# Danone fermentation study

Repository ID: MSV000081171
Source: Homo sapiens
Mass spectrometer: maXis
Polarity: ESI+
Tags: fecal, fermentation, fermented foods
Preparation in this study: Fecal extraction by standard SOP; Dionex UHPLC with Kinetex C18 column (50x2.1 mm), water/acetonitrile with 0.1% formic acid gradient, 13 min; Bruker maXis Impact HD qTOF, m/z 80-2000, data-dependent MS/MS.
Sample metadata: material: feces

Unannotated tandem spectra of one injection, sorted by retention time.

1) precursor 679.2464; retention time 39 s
peak	mz	intensity (%)
1	83.0496	4
2	126.0819	3
3	216.9869	4
4	243.0955	4
5	263.0248	4
6	267.0506	4
7	299.1166	4
8	326.0224	6
9	337.1060	66
10	338.1036	6
11	365.1350	100
12	365.2167	4
13	366.0763	4
14	366.1387	26
15	366.1826	3
16	458.1562	4
17	474.9921	4
18	522.1014	4

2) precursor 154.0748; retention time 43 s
peak	mz	intensity (%)
1	93.0341	10
2	105.0360	8
3	105.0654	10
4	110.0271	12
5	111.0433	26
6	113.9641	9
7	114.0437	30
8	125.0565	10
9	129.9758	8
10	131.0464	12
11	134.0605	41
12	134.9475	10
13	135.0471	13
14	137.0205	8
15	148.1166	7
16	154.0764	100

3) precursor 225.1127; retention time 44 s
peak	mz	intensity (%)
1	84.0796	56
2	105.0299	22
3	120.0768	23
4	126.0539	48
5	134.0143	28
6	136.9308	24
7	139.0329	24
8	140.0263	22
9	144.0208	23
10	161.1104	30
11	165.0538	24
12	173.1284	22
13	177.9798	25
14	202.9995	22
15	203.0371	26
16	207.0644	33
17	209.1514	44
18	225.1103	100

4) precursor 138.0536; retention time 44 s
peak	mz	intensity (%)
1	84.0468	12
2	109.0677	8
3	110.0619	5
4	115.0977	11
5	119.0029	9
6	126.0523	19
7	138.0546	100

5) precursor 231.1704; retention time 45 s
peak	mz	intensity (%)
1	81.0366	4
2	86.0954	100
3	87.0977	7
4	105.0313	8
5	117.0723	5
6	121.0267	3
7	125.0875	3
8	154.1206	3
9	171.0748	4
10	197.0115	6
11	197.1348	3
12	201.0685	4
13	203.0641	4
14	207.0564	3
15	212.1217	4
16	215.0215	9
17	215.0868	5
18	231.1677	61

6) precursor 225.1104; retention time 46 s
peak	mz	intensity (%)
1	105.0308	9
2	110.0165	7
3	123.0392	7
4	135.0423	16
5	142.0859	9
6	143.0335	10
7	151.1110	7
8	165.0430	8
9	166.0565	7
10	178.0778	10
11	181.0524	13
12	181.1105	11
13	185.0650	7
14	209.0827	9
15	216.9792	10
16	218.1187	7
17	221.0711	7
18	225.1099	100

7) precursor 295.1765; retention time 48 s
peak	mz	intensity (%)
1	112.0860	18
2	113.0526	10
3	127.0957	12
4	140.9641	8
5	165.0446	6
6	173.1189	6
7	206.1213	9
8	212.0799	6
9	218.1238	6
10	226.0322	7
11	233.2302	9
12	235.0214	9
13	250.1112	13
14	257.1468	8
15	261.1169	6
16	275.1584	14
17	277.1736	7
18	295.1733	100

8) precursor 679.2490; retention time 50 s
peak	mz	intensity (%)
1	143.0789	7
2	163.0368	4
3	185.0812	4
4	203.0950	4
5	231.0529	4
6	328.9614	3
7	337.1030	64
8	338.1070	8
9	339.0913	4
10	365.1363	100
11	366.1110	4
12	366.1412	15
13	416.1863	4
14	422.0076	4
15	497.4575	4
16	513.5831	3
17	530.3604	4
18	556.0555	4

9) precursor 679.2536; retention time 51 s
peak	mz	intensity (%)
1	259.0464	4
2	268.0484	4
3	279.1700	5
4	283.1165	3
5	295.1502	4
6	301.0113	4
7	315.0052	4
8	337.1071	50
9	338.1077	22
10	364.1510	4
11	365.1364	100
12	366.1413	22
13	367.2468	3
14	417.0749	4
15	450.0140	5
16	475.9814	4
17	539.1069	5
18	591.9931	4

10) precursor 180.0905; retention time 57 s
peak	mz	intensity (%)
1	107.0863	10
2	109.0420	4
3	118.0448	4
4	123.0395	4
5	125.0544	4
6	125.0978	7
7	126.0531	4
8	143.1040	7
9	144.0601	7
10	151.0731	8
11	153.0216	4
12	158.9952	4
13	166.0554	4
14	171.0856	100
15	172.0912	9
16	173.0504	4
17	174.8965	4
18	180.0903	75

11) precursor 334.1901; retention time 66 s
peak	mz	intensity (%)
1	86.0941	6
2	97.1036	5
3	105.0335	9
4	133.0869	4
5	149.0589	100
6	150.0633	22
7	154.0925	4
8	175.1023	6
9	181.0851	4
10	188.1125	5
11	199.1757	4
12	203.1031	13
13	240.1362	4
14	254.0825	4
15	262.8378	4
16	263.0803	4
17	277.7067	5
18	295.1918	4

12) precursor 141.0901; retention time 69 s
peak	mz	intensity (%)
1	79.0513	4
2	81.0707	3
3	95.0864	17
4	97.0644	87
5	97.9660	10
6	99.0804	3
7	112.0266	5
8	113.1001	4
9	116.9744	11
10	118.0468	4
11	123.0826	13
12	124.0420	4
13	126.0449	11
14	127.0479	5
15	131.9726	8
16	134.9949	4
17	138.0256	4
18	141.0910	100

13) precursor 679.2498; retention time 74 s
peak	mz	intensity (%)
1	143.0720	9
2	167.0753	3
3	195.0705	3
4	204.0779	3
5	221.0943	6
6	265.9260	3
7	337.0619	5
8	337.1055	51
9	338.1224	5
10	346.2119	3
11	365.1366	100
12	366.1355	23
13	367.1350	5
14	477.8233	4
15	502.9680	3
16	553.0203	4
17	567.0862	3
18	660.9679	3

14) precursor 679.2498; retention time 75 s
peak	mz	intensity (%)
1	279.1483	3
2	287.1510	3
3	288.0497	3
4	337.1036	40
5	338.1120	8
6	339.1094	3
7	365.1375	100
8	366.1039	5
9	366.1391	33
10	389.1067	3
11	396.9875	2
12	422.0731	4
13	481.3630	3
14	486.0144	3
15	499.0154	3
16	516.9789	3
17	538.6139	3
18	539.2366	3

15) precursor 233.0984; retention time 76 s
peak	mz	intensity (%)
1	105.0327	75
2	123.0415	17
3	154.9662	24
4	160.9854	31
5	175.0652	21
6	177.0060	21
7	181.0409	25
8	183.0628	24
9	190.9119	20
10	200.0298	48
11	201.0596	19
12	202.9883	36
13	204.9700	28
14	209.0650	100
15	215.0324	49
16	221.0738	45
17	231.1692	24

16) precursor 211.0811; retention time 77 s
peak	mz	intensity (%)
1	105.0311	24
2	107.0834	5
3	116.9627	5
4	122.0980	5
5	136.0174	6
6	139.0714	6
7	144.9811	5
8	148.0995	8
9	149.0610	84
10	165.0583	6
11	185.1562	6
12	193.1180	6
13	195.1102	5
14	196.0301	6
15	196.1260	5
16	204.9909	7
17	208.9735	6
18	211.0812	100

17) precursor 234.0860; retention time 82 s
peak	mz	intensity (%)
1	105.0339	100
2	117.0578	38
3	140.1074	30
4	147.0249	42
5	165.0560	33
6	172.9577	45
7	188.0676	44
8	189.0250	48
9	201.0427	25
10	215.0235	34
11	215.1389	34
12	217.0220	25

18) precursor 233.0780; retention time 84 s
peak	mz	intensity (%)
1	84.9617	5
2	99.0395	3
3	105.0329	21
4	125.0157	4
5	139.9798	4
6	153.0856	4
7	163.0763	4
8	168.0125	4
9	188.0791	5
10	198.9355	4
11	201.0516	4
12	204.0700	6
13	209.0652	8
14	209.9456	5
15	211.1367	5
16	211.9402	4
17	215.0240	10
18	233.0803	100

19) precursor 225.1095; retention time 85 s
peak	mz	intensity (%)
1	101.0599	9
2	105.0336	13
3	111.0801	9
4	119.0858	7
5	120.0397	7
6	130.0865	7
7	136.0720	6
8	143.1112	6
9	144.0947	9
10	147.0570	7
11	147.1223	9
12	149.0350	8
13	171.0985	9
14	174.0150	8
15	185.9083	8
16	187.0782	11
17	204.0539	9
18	225.1090	100

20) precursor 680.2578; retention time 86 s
peak	mz	intensity (%)
1	143.0700	5
2	234.0589	5
3	279.1495	10
4	282.0793	5
5	290.0236	5
6	328.1015	5
7	337.1038	72
8	338.1196	10
9	365.1356	100
10	366.1443	49
11	383.1359	6
12	396.0961	8
13	402.4099	5
14	434.2722	6
15	465.5325	5
16	546.3697	5
17	566.8860	5
18	649.5724	5

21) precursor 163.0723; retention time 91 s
peak	mz	intensity (%)
1	99.0467	31
2	105.0324	100
3	120.0309	26
4	120.0765	21
5	123.0852	31
6	130.0479	31
7	139.0543	24
8	139.9852	31
9	140.0418	50
10	143.0143	20
11	160.0378	29

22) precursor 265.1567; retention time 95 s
peak	mz	intensity (%)
1	81.0330	5
2	116.9839	4
3	119.0697	4
4	120.0813	100
5	121.0867	5
6	134.0295	4
7	144.0504	4
8	155.1060	6
9	167.0732	5
10	189.0680	8
11	202.1280	4
12	205.0887	11
13	219.1461	7
14	222.9797	5
15	229.0541	7
16	237.9443	5
17	244.0574	5
18	259.1235	4

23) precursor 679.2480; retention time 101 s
peak	mz	intensity (%)
1	143.0712	2
2	243.0792	3
3	247.1081	3
4	269.1070	4
5	279.1465	6
6	337.1047	62
7	337.1870	4
8	337.3780	3
9	338.1117	10
10	340.1207	3
11	365.1378	100
12	366.1429	24
13	383.1102	3
14	417.2330	3
15	468.1364	3
16	521.0370	3
17	542.1326	3
18	616.1920	3

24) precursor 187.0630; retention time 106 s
peak	mz	intensity (%)
1	86.1018	9
2	105.0229	10
3	113.0235	22
4	117.0198	11
5	126.0276	10
6	127.0396	17
7	131.0188	12
8	136.9530	9
9	140.0217	11
10	141.0514	11
11	141.9633	10
12	144.0466	10
13	152.0345	17
14	155.0350	100
15	165.0252	10
16	173.0410	13
17	181.1226	10
18	187.0629	37

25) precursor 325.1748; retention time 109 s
peak	mz	intensity (%)
1	85.0800	3
2	86.0973	3
3	101.0587	3
4	124.0853	4
5	154.0426	3
6	189.0954	7
7	201.0947	3
8	207.1145	30
9	221.0919	3
10	243.0252	3
11	247.0676	3
12	265.1549	3
13	267.1605	4
14	303.1487	3
15	320.0681	3
16	323.1494	5
17	323.1794	4
18	325.1758	100

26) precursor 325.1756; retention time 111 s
peak	mz	intensity (%)
1	83.0481	4
2	121.0672	3
3	153.0387	4
4	154.0642	4
5	160.0646	4
6	190.1049	4
7	195.0953	5
8	203.0743	3
9	207.1141	26
10	208.1144	6
11	209.0849	4
12	211.0762	4
13	227.0212	4
14	229.9000	4
15	282.0237	4
16	306.1045	5
17	313.3876	5
18	325.1749	100

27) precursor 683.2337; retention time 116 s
peak	mz	intensity (%)
1	141.0682	5
2	143.0701	6
3	185.0816	6
4	257.1356	7
5	334.1031	5
6	337.1038	100
7	338.1091	25
8	365.1366	34
9	366.1384	28
10	367.1377	7
11	437.1335	4
12	452.0980	5
13	471.1858	5
14	482.6540	4
15	493.1644	5
16	537.0532	4
17	611.7287	5
18	641.3559	6

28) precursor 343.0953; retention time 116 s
peak	mz	intensity (%)
1	105.0340	16
2	118.0757	5
3	127.0352	9
4	135.0035	5
5	139.0039	5
6	153.0530	5
7	163.0749	100
8	164.0789	14
9	176.0850	5
10	181.0494	10
11	182.0490	5
12	184.0716	7
13	189.1312	6
14	197.0579	6
15	233.1487	6
16	265.0488	6
17	306.1006	5
18	325.0784	5

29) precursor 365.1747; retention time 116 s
peak	mz	intensity (%)
1	123.0447	6
2	128.9861	6
3	149.1154	7
4	160.9962	6
5	164.0432	6
6	199.0348	6
7	208.0975	6
8	230.1532	9
9	235.0820	6
10	245.1314	7
11	249.1597	8
12	252.0976	8
13	276.0989	6
14	346.0645	7
15	347.1707	46
16	349.1645	7
17	349.1899	6
18	365.1782	100

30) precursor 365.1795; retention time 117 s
peak	mz	intensity (%)
1	86.0919	9
2	113.0699	7
3	117.9973	8
4	119.0869	7
5	140.0746	7
6	152.0874	7
7	166.0686	7
8	167.0679	11
9	184.0743	7
10	186.0896	8
11	193.0881	7
12	254.0095	7
13	264.1354	9
14	266.1807	8
15	283.0241	7
16	347.1669	54
17	363.1481	7
18	365.1762	100

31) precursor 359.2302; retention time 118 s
peak	mz	intensity (%)
1	105.0321	38
2	118.0859	32
3	163.0309	16
4	163.0751	100
5	164.0794	27
6	175.0664	15
7	181.0487	80
8	197.1307	37
9	214.1543	20
10	243.1360	15
11	247.0405	16
12	255.0605	14
13	283.0609	21
14	325.0604	18
15	341.0637	18
16	341.2173	35
17	342.2232	18
18	343.0984	15

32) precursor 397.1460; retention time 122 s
peak	mz	intensity (%)
1	86.0943	12
2	123.0455	7
3	166.9868	7
4	170.0574	9
5	178.9980	10
6	195.0766	6
7	209.0776	7
8	215.1477	7
9	234.0890	8
10	238.0787	7
11	268.0679	7
12	278.1444	7
13	303.0740	6
14	312.1584	6
15	337.1015	11
16	374.1537	6
17	395.2172	45
18	397.1462	100

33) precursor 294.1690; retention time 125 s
peak	mz	intensity (%)
1	82.0628	9
2	115.0292	9
3	116.0708	9
4	133.0823	9
5	160.0378	12
6	165.0935	8
7	175.0229	8
8	178.0838	10
9	191.0755	14
10	207.0741	11
11	215.0239	8
12	229.0652	9
13	253.0701	9
14	272.0852	9
15	275.1454	13
16	277.1511	13
17	285.0733	9
18	294.1689	100

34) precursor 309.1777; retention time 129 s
peak	mz	intensity (%)
1	86.0884	3
2	107.0504	4
3	113.0711	4
4	192.1131	3
5	195.0096	3
6	209.1300	6
7	222.1185	4
8	232.0843	4
9	255.1010	4
10	262.1190	2
11	278.1844	2
12	292.1304	4
13	297.1146	3
14	298.1136	3
15	300.1630	4
16	307.1219	3
17	307.1735	3
18	309.1760	100

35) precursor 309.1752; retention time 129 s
peak	mz	intensity (%)
1	107.0472	4
2	147.1223	4
3	152.0802	2
4	161.0612	2
5	177.0544	2
6	203.0736	1
7	209.1290	3
8	219.0647	3
9	222.1163	4
10	223.0732	3
11	247.0631	1
12	251.0961	2
13	255.1063	3
14	256.1063	2
15	276.1342	2
16	297.1147	4
17	300.1653	5
18	309.1742	100

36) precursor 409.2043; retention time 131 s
peak	mz	intensity (%)
1	129.1046	4
2	160.1161	5
3	162.0517	3
4	183.0510	3
5	201.1329	3
6	217.0528	4
7	238.1591	4
8	239.1193	4
9	266.0358	4
10	299.6793	3
11	308.1564	4
12	348.1454	4
13	377.1835	4
14	391.1929	24
15	392.2070	6
16	407.1651	4
17	407.1935	9
18	409.2029	100

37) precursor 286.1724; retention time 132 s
peak	mz	intensity (%)
1	86.0968	9
2	115.0827	6
3	130.0999	4
4	147.0431	8
5	147.1256	6
6	148.1122	4
7	173.0955	5
8	184.9753	4
9	185.1271	5
10	188.0468	4
11	196.0238	5
12	236.0972	5
13	245.0520	5
14	253.0848	5
15	265.1613	8
16	266.1613	4
17	284.1485	5
18	286.1704	100

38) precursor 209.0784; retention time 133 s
peak	mz	intensity (%)
1	99.0819	6
2	101.1064	4
3	105.0390	4
4	107.0483	6
5	109.0592	8
6	111.0421	6
7	119.0872	5
8	120.0818	6
9	121.0795	4
10	129.0384	5
11	135.0813	4
12	149.0605	29
13	165.0545	5
14	180.0007	5
15	190.1289	5
16	191.0478	7
17	191.0764	8
18	209.0795	100

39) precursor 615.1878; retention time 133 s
peak	mz	intensity (%)
1	181.0563	1
2	223.0703	2
3	233.1165	2
4	245.8866	2
5	264.1522	2
6	279.0868	3
7	301.0760	11
8	337.1046	100
9	338.1068	25
10	339.0774	2
11	339.1145	3
12	362.0714	2
13	401.1607	2
14	428.8844	2
15	524.1002	2
16	549.7017	2
17	613.2177	2
18	613.4093	2

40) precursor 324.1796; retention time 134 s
peak	mz	intensity (%)
1	84.0820	7
2	88.0771	5
3	116.0653	6
4	130.0851	6
5	137.0580	15
6	147.1248	14
7	178.1251	5
8	181.0899	6
9	202.1233	6
10	205.0517	6
11	205.0973	12
12	213.1584	5
13	238.8698	5
14	274.1349	6
15	306.1442	5
16	309.0770	5
17	322.1693	5
18	324.1840	100

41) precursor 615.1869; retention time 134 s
peak	mz	intensity (%)
1	115.0720	4
2	175.0362	4
3	224.8933	4
4	229.0863	3
5	275.1084	4
6	294.0435	4
7	299.1282	5
8	301.0730	17
9	306.1205	4
10	337.1048	100
11	338.1101	31
12	339.1057	4
13	371.1322	4
14	385.0724	4
15	453.1066	4
16	477.1712	4
17	539.1614	4
18	613.2265	5

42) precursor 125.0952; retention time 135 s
peak	mz	intensity (%)
1	84.9589	15
2	105.0709	6
3	107.0851	32
4	125.0955	100

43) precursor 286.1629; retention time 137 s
peak	mz	intensity (%)
1	126.0567	7
2	128.0688	8
3	144.0673	20
4	153.0969	4
5	154.0488	4
6	163.0748	3
7	167.0710	8
8	172.0597	100
9	173.0632	12
10	180.0781	4
11	185.1631	3
12	195.1017	9
13	213.1112	4
14	216.0457	4
15	240.1585	12
16	257.0677	5
17	284.1530	6
18	286.1660	45

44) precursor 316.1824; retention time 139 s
peak	mz	intensity (%)
1	105.0323	5
2	114.1020	2
3	128.9878	2
4	137.0569	5
5	149.0597	100
6	150.0643	13
7	151.0673	2
8	158.1169	2
9	167.0736	2
10	174.1092	1
11	185.0703	1
12	239.1514	2
13	256.0994	1
14	269.0927	1
15	283.0959	2
16	287.1581	2
17	295.0453	2
18	316.1814	25

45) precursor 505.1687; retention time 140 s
peak	mz	intensity (%)
1	86.0967	12
2	120.0788	9
3	185.1662	6
4	187.0779	7
5	215.1369	6
6	254.1199	6
7	267.1134	8
8	290.1592	7
9	293.1928	8
10	312.1086	7
11	317.1752	6
12	337.1103	7
13	359.1031	6
14	369.1168	6
15	446.9239	7
16	503.1784	8
17	503.2650	7
18	505.1645	100

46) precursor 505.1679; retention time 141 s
peak	mz	intensity (%)
1	98.0923	8
2	99.1252	11
3	116.0660	7
4	133.0923	7
5	137.0630	11
6	243.1383	8
7	275.0968	12
8	317.1351	15
9	348.1814	9
10	360.1707	7
11	363.1677	8
12	365.1053	8
13	365.1357	21
14	366.1389	11
15	372.1085	8
16	502.1884	7
17	503.2637	8
18	505.1653	100

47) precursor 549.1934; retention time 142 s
peak	mz	intensity (%)
1	184.0762	8
2	196.0747	9
3	233.0795	9
4	249.1110	9
5	304.3230	9
6	307.1101	12
7	337.1034	85
8	338.1129	10
9	353.1149	9
10	353.2295	8
11	387.1468	17
12	393.7579	8
13	509.2410	9
14	546.2369	10
15	547.1912	15
16	547.2366	18
17	547.3252	12
18	549.1924	100

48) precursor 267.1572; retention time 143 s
peak	mz	intensity (%)
1	86.0977	4
2	95.0886	3
3	101.0617	3
4	145.0714	3
5	154.0576	2
6	175.0771	3
7	179.0084	3
8	187.0306	4
9	202.9016	3
10	204.1453	3
11	209.1156	5
12	219.0963	4
13	235.0198	3
14	245.0789	4
15	249.1473	4
16	250.1089	4
17	251.1021	3
18	267.1584	100

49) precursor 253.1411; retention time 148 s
peak	mz	intensity (%)
1	83.0098	10
2	99.0436	8
3	117.0687	8
4	119.0483	9
5	147.0296	9
6	149.0972	8
7	152.0333	9
8	152.1107	8
9	153.0452	8
10	157.0535	9
11	165.0893	10
12	177.1231	8
13	195.1001	10
14	201.0960	10
15	208.0699	8
16	214.1337	8
17	249.0684	20
18	253.1438	100

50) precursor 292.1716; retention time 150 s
peak	mz	intensity (%)
1	107.0486	5
2	114.1028	5
3	131.1294	15
4	157.1107	1
5	166.0912	2
6	189.0540	2
7	201.0563	2
8	207.0805	2
9	213.1128	3
10	217.0485	10
11	218.0530	2
12	235.0779	3
13	263.1531	2
14	264.0759	1
15	271.1642	2
16	277.0873	1
17	278.0931	1
18	292.1725	100

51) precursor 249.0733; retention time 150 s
peak	mz	intensity (%)
1	77.0211	10
2	121.1030	9
3	128.0621	18
4	134.0603	8
5	159.0303	7
6	167.1061	8
7	170.0565	9
8	175.0814	9
9	180.0682	8
10	189.1188	8
11	193.0928	10
12	195.0635	9
13	197.8744	10
14	199.0673	8
15	216.7748	10
16	229.0921	7
17	231.1675	8
18	249.0726	100

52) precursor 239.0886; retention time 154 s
peak	mz	intensity (%)
1	86.0973	8
2	105.0293	9
3	119.0882	7
4	122.0585	8
5	139.0759	8
6	145.1016	10
7	163.0710	9
8	167.0376	9
9	173.0464	7
10	193.0836	9
11	193.1761	7
12	209.1214	8
13	217.0737	12
14	220.1053	8
15	223.0998	8
16	227.1029	7
17	235.0797	9
18	239.0903	100

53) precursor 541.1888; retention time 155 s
peak	mz	intensity (%)
1	149.0626	9
2	151.0401	8
3	186.0758	10
4	220.0419	8
5	267.1485	9
6	283.1488	9
7	285.0213	9
8	306.8554	7
9	337.1054	17
10	419.2088	7
11	424.2432	8
12	440.2073	7
13	479.1944	9
14	498.4915	10
15	507.4977	8
16	523.2737	21
17	538.2474	10
18	541.1882	100

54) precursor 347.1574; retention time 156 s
peak	mz	intensity (%)
1	93.0351	34
2	125.0619	30
3	127.1045	28
4	137.0639	29
5	153.0571	100
6	166.0926	33
7	175.0397	33
8	183.0473	38
9	193.1254	30
10	203.0665	34
11	215.1375	42
12	217.1335	32
13	233.0964	31
14	284.1397	31
15	300.9647	28
16	311.1910	41
17	322.1330	33
18	345.1462	89

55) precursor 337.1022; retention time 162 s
peak	mz	intensity (%)
1	98.9728	2
2	126.0562	2
3	167.0706	2
4	187.0782	2
5	204.0884	1
6	211.0252	2
7	239.0750	2
8	248.0818	2
9	249.1124	5
10	269.0797	2
11	283.0453	2
12	305.0411	1
13	305.0686	2
14	305.0987	17
15	306.1025	3
16	307.0933	1
17	314.0999	5
18	337.1048	100

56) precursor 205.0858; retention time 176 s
peak	mz	intensity (%)
1	115.0518	31
2	117.0666	34
3	145.0658	46
4	145.0984	7
5	148.0803	9
6	148.9946	10
7	155.0620	16
8	158.9715	9
9	159.0833	9
10	173.0332	7
11	173.0606	100
12	174.0471	8
13	178.9763	7
14	187.0781	10
15	189.1101	9
16	190.0630	49
17	191.0680	21
18	205.0840	62

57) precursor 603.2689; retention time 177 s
peak	mz	intensity (%)
1	165.0243	1
2	171.0336	1
3	181.0477	2
4	189.0437	1
5	209.0494	7
6	227.0597	16
7	228.0658	2
8	245.0700	39
9	246.0740	4
10	263.0808	44
11	264.0856	3
12	281.0903	2
13	415.0719	1
14	415.1645	100
15	416.1671	20
16	417.1688	5
17	433.1731	5
18	434.1953	1

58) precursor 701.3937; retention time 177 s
peak	mz	intensity (%)
1	120.0822	2
2	225.0841	2
3	227.0651	3
4	245.0689	4
5	246.0739	3
6	263.0805	5
7	285.0981	3
8	325.1289	3
9	415.1639	12
10	445.1774	3
11	513.1436	5
12	513.2388	2
13	514.1491	3
14	515.1548	3
15	693.8091	2
16	698.3682	2
17	698.4465	2
18	701.3948	100

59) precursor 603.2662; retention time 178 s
peak	mz	intensity (%)
1	175.1456	13
2	212.1167	12
3	227.0582	20
4	245.0688	43
5	246.0697	13
6	247.0830	15
7	263.0785	59
8	265.0786	23
9	265.1407	14
10	275.7696	14
11	365.1352	18
12	372.2012	16
13	395.2096	13
14	396.4405	12
15	415.1635	100
16	416.1671	18
17	584.3290	13
18	601.3258	14

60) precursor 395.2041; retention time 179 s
peak	mz	intensity (%)
1	117.0670	4
2	145.8235	4
3	162.0663	5
4	166.0531	4
5	184.0756	5
6	193.1267	4
7	223.0950	4
8	253.1043	4
9	260.1205	5
10	262.0733	4
11	301.1729	4
12	312.1010	4
13	341.1040	4
14	342.0935	4
15	377.2793	5
16	393.1916	8
17	393.2310	5
18	395.2054	100

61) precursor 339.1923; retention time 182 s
peak	mz	intensity (%)
1	107.0486	2
2	126.0914	1
3	136.0747	10
4	142.0819	1
5	164.0710	26
6	164.1059	1
7	169.0502	2
8	170.0562	2
9	182.0809	45
10	183.0865	6
11	184.0855	1
12	267.1584	4
13	268.0972	2
14	285.1175	1
15	319.1924	1
16	337.1048	100
17	337.1551	2
18	337.2042	2

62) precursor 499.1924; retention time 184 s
peak	mz	intensity (%)
1	107.0474	2
2	133.0661	3
3	158.9940	2
4	170.0558	2
5	182.0501	3
6	265.0730	2
7	267.0891	4
8	281.1504	2
9	282.1581	2
10	307.0928	3
11	354.1133	2
12	415.1661	2
13	485.2076	2
14	496.1834	4
15	496.6776	3
16	497.1879	7
17	497.6826	3
18	499.1941	100

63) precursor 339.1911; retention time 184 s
peak	mz	intensity (%)
1	83.0832	2
2	89.0605	1
3	107.0495	2
4	126.0917	6
5	136.0740	6
6	164.0707	28
7	165.0749	5
8	168.0788	2
9	180.1022	2
10	182.0816	22
11	183.0876	5
12	194.1185	2
13	232.9381	2
14	258.0811	4
15	281.1826	2
16	323.1333	1
17	337.1036	100
18	337.2010	6

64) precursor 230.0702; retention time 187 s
peak	mz	intensity (%)
1	77.0382	3
2	105.0335	51
3	106.0371	7
4	145.0181	3
5	149.0591	20
6	150.0628	15
7	160.9901	6
8	163.0290	4
9	179.0018	11
10	180.0045	1
11	181.0384	4
12	197.0125	17
13	207.0527	6
14	212.0991	2
15	215.0222	31
16	216.0259	2
17	225.0636	5
18	230.0707	100

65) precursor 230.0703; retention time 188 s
peak	mz	intensity (%)
1	77.0381	3
2	95.0492	1
3	105.0335	48
4	106.0368	4
5	145.0159	2
6	149.0597	19
7	150.0625	14
8	160.9911	6
9	163.0282	8
10	179.0020	10
11	181.0382	6
12	197.0130	23
13	207.0527	5
14	212.0983	2
15	215.0228	33
16	216.0274	2
17	225.0616	6
18	230.0703	100

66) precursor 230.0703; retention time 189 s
peak	mz	intensity (%)
1	95.0491	3
2	105.0335	64
3	106.0383	5
4	145.0197	2
5	149.0595	15
6	150.0630	17
7	160.9903	4
8	163.0282	6
9	179.0013	13
10	181.0009	2
11	181.0367	6
12	197.0114	15
13	198.0218	2
14	207.0511	6
15	212.0986	2
16	215.0235	28
17	225.0638	7
18	230.0706	100

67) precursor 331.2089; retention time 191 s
peak	mz	intensity (%)
1	127.0799	3
2	137.0256	2
3	149.0606	58
4	150.0611	3
5	167.0710	3
6	168.0824	3
7	216.1011	3
8	219.0203	3
9	227.1163	4
10	230.0721	4
11	241.0997	3
12	252.0733	4
13	255.1114	8
14	262.0738	3
15	301.1146	7
16	329.1446	7
17	329.1945	13
18	331.2103	100

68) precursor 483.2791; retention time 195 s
peak	mz	intensity (%)
1	89.0599	100
2	102.0682	13
3	124.0788	14
4	133.0868	81
5	144.0783	18
6	155.1006	16
7	166.0896	37
8	177.1105	44
9	188.1042	22
10	199.1223	7
11	221.1383	17
12	232.1315	7
13	243.1495	10
14	244.1577	7
15	254.1465	10
16	265.1669	9
17	302.1492	10
18	361.1867	12

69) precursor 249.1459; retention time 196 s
peak	mz	intensity (%)
1	99.0439	4
2	105.0312	8
3	125.0937	6
4	130.0638	5
5	131.0009	5
6	184.9812	5
7	190.0891	5
8	194.0760	4
9	207.0678	4
10	207.0963	8
11	213.0505	5
12	214.1157	4
13	227.0749	4
14	233.1178	8
15	237.1112	7
16	243.0951	4
17	247.0926	5
18	249.1456	100

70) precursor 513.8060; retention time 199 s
peak	mz	intensity (%)
1	89.0606	78
2	133.0822	51
3	147.0694	30
4	188.1050	34
5	210.1150	27
6	211.1690	50
7	396.3293	85
8	414.3375	64
9	415.3392	27
10	494.2925	100
11	495.3000	38
12	502.8065	35
13	505.2623	32
14	505.2928	75
15	506.2957	32
16	511.2874	30
17	511.3257	29
18	512.3002	83

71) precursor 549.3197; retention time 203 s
peak	mz	intensity (%)
1	89.0586	14
2	133.0859	16
3	135.0815	4
4	161.1304	4
5	177.1109	9
6	188.1041	4
7	210.1126	8
8	221.1374	4
9	233.0774	11
10	234.0868	4
11	254.1410	3
12	337.1046	100
13	338.1110	13
14	339.1062	4
15	339.1194	4
16	532.2650	4
17	547.2980	4
18	549.3249	5

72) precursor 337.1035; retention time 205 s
peak	mz	intensity (%)
1	109.1002	1
2	136.0761	2
3	137.0776	1
4	151.0592	1
5	156.8931	1
6	165.0559	1
7	168.0549	1
8	177.1264	1
9	210.1122	18
10	211.1149	4
11	212.1264	1
12	213.1209	1
13	289.1214	1
14	295.0431	1
15	299.2031	1
16	301.1231	1
17	335.1844	6
18	337.1052	100

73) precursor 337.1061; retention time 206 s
peak	mz	intensity (%)
1	81.0699	1
2	132.0832	1
3	136.0772	1
4	150.1378	1
5	176.0709	1
6	200.0694	1
7	210.1118	19
8	211.1177	3
9	215.0248	1
10	230.0745	1
11	257.1478	1
12	265.1015	1
13	285.1149	1
14	299.1741	1
15	319.1913	1
16	324.1122	1
17	335.1811	5
18	337.1050	100

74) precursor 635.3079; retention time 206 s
peak	mz	intensity (%)
1	180.1028	3
2	283.1126	6
3	284.1109	3
4	337.1099	5
5	343.1267	39
6	344.1293	9
7	345.1401	5
8	359.1205	4
9	365.1378	5
10	378.1855	4
11	450.2012	3
12	451.2074	5
13	510.1354	5
14	510.2227	84
15	511.2269	34
16	512.2323	6
17	633.2779	4
18	635.3082	100
